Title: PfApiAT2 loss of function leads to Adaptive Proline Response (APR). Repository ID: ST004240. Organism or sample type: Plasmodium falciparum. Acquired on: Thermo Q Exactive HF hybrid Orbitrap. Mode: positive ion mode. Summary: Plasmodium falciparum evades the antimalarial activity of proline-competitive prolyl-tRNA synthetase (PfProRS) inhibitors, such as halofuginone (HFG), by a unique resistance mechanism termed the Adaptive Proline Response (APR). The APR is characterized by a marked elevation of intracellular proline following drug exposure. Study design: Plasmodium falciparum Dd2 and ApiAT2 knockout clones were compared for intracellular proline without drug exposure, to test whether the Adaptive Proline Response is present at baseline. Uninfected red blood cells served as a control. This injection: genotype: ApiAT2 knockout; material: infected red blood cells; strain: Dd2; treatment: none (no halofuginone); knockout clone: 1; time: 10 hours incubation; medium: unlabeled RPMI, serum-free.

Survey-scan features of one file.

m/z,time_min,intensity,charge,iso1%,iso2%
196.169,5.94,1.4e6,-,-,-
402.357,5.94,8.6e5,1,38,-
107.070,5.94,3.7e5,-,-,-
185.934,5.94,3.0e5,-,-,-
407.412,5.95,2.6e6,1,24,33
152.056,5.95,6.2e5,-,-,-
86.096,5.95,4.6e5,-,-,-
774.597,5.95,2.6e5,1,56,-
621.415,5.95,3.8e5,-,-,-
186.232,5.98,1.2e6,-,-,-
225.138,5.98,5.4e5,1,23,-
186.235,5.98,5.2e5,-,-,-
367.237,5.98,4.3e5,-,-,-
558.318,5.98,4.0e5,1,33,-
284.314,5.98,3.5e5,-,-,-
374.362,5.98,3.2e5,-,-,-
86.095,5.98,3.1e5,-,-,-
372.346,5.98,2.6e5,-,-,-
746.568,5.98,1.3e6,1,42,15
284.347,5.98,3.6e5,-,-,-
217.154,5.99,8.0e5,1,13,-
187.219,5.99,5.6e5,-,-,-
266.074,5.99,4.8e5,-,-,-
107.070,5.99,2.7e5,-,-,-
112.051,5.99,1.2e6,1,6,-
615.955,5.99,4.6e5,2,57,-
744.552,5.99,3.7e5,1,41,-
214.100,5.99,2.7e5,-,-,-
244.092,6.00,6.4e5,-,-,-
141.958,6.00,1.8e6,1,4,-
615.454,6.01,7.2e5,-,-,-
172.956,6.01,3.5e5,-,-,-
124.087,6.01,2.8e6,-,-,-
303.140,6.01,6.1e5,-,-,-
131.929,6.01,3.0e5,-,-,-
256.299,6.02,1.1e6,1,22,-
530.287,6.02,9.1e5,1,27,-
141.958,6.02,1.8e6,-,-,-
289.292,6.02,1.5e6,1,8,-
130.154,6.02,7.5e5,-,-,-
